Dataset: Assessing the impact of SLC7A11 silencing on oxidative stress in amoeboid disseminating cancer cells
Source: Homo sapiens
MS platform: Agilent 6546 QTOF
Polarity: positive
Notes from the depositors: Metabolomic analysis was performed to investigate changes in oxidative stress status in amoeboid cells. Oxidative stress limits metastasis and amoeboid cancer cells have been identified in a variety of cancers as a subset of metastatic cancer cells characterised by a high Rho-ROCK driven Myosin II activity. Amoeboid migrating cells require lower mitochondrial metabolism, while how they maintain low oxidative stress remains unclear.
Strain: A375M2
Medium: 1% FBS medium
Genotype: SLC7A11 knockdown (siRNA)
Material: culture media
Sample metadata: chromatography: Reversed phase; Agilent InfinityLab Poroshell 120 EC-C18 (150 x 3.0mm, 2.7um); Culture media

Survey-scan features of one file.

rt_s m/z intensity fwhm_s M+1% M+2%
546 695.110 1.2e4 5 - -
546 218.888 9.8e3 23 - -
546 109.942 9.0e3 16 - -
546 140.949 7.8e3 38 - -
546 258.880 7.5e3 20 - -
546 561.914 5.9e3 5 - -
547 198.939 1.8e4 20 - -
547 450.155 1.7e4 6 - -
547 412.859 1.6e4 37 - -
547 694.862 1.3e4 6 63 -
547 164.985 1.2e4 6 - -
547 212.087 1.2e4 5 - -
547 434.841 8.6e3 25 - -
547 561.514 8.1e3 8 - -
547 561.717 7.8e3 6 - -
547 464.170 6.5e3 9 - -
547 561.523 6.1e3 4 - -
547 456.823 5.4e3 16 - -
548 390.879 2.8e4 30 - -
548 180.928 1.3e4 22 - -
548 244.152 9.0e3 6 - -
548 239.044 9.0e3 5 - -
548 117.930 8.5e3 20 - -
548 246.933 8.4e3 21 - -
548 100.111 5.9e3 8 - -
549 236.898 3.5e4 22 - -
549 428.826 1.7e4 23 - -
549 298.868 1.5e4 21 - -
549 134.095 1.3e4 6 - -
549 218.938 1.1e4 23 - -
549 599.386 9.1e3 7 - -
549 406.169 8.0e3 7 - -
549 776.997 7.6e3 5 - -
549 639.844 6.9e3 4 113 -
549 118.927 6.6e3 22 - -
549 722.758 6.4e3 4 - -
549 723.157 6.3e3 5 - -
549 722.954 6.1e3 5 - -
549 777.396 6.0e3 6 - -
549 460.118 5.8e3 22 - -
550 634.345 1.9e4 6 58 -
550 634.096 1.6e4 6 84 -
550 227.174 7.6e3 8 - -
550 450.807 7.5e3 13 - -
550 845.460 6.7e3 6 - -
550 282.891 6.5e3 24 - -
550 617.326 6.1e3 6 76 -
551 295.126 1.5e4 7 - -
551 166.085 1.1e4 7 - -
551 346.137 8.6e3 12 - -
553 357.074 1.7e4 15 - -
553 401.937 1.1e4 13 - -
553 182.019 7.9e3 14 - -
553 144.038 7.7e3 13 - -
553 126.935 7.6e3 36 - -
554 221.112 3.5e4 10 23 18
554 379.954 2.7e4 13 13 -
554 122.044 2.3e4 13 - -
554 347.049 1.6e4 11 - -
554 353.067 1.4e4 12 - -
554 128.001 1.1e4 13 - -
554 281.078 1.1e4 12 - -
554 363.159 9.9e3 11 21 -
554 358.077 8.5e3 16 - -
554 440.110 8.3e3 14 - -
554 124.060 8.1e3 11 - -
554 309.103 8.1e3 12 - -
554 617.142 7.3e3 11 - -
554 143.996 7.1e3 13 - -
554 341.996 6.6e3 12 - -
554 512.088 5.8e3 5 - -
554 518.106 5.8e3 6 - -
555 309.091 2.8e4 10 26 21
555 237.089 2.2e4 10 10 -
555 395.920 1.7e4 13 13 -
555 193.093 8.3e3 7 - -
555 127.064 8.2e3 13 - -
555 112.006 7.6e3 11 - -
555 331.072 7.4e3 11 - -
555 491.284 7.1e3 4 83 -
555 538.977 6.8e3 8 - -
555 102.090 6.6e3 7 - -
555 343.985 5.7e3 12 - -
555 363.977 5.6e3 13 - -
556 488.130 3.0e4 5 23 -
556 521.035 3.0e4 6 20 -
556 100.010 1.2e4 13 - -
556 472.154 9.6e3 5 44 -
556 664.091 8.2e3 5 - -
556 736.427 7.7e3 4 73 -
556 108.055 7.6e3 6 - -
556 174.021 6.7e3 8 - -
556 162.090 6.7e3 6 - -
556 736.919 5.8e3 5 - -
557 119.048 3.1e4 6 15 12
557 134.059 2.9e4 6 - -
557 166.054 2.8e4 12 11 -
557 351.090 2.3e4 6 21 -
557 147.043 1.9e4 6 - -
557 120.043 1.7e4 6 - -
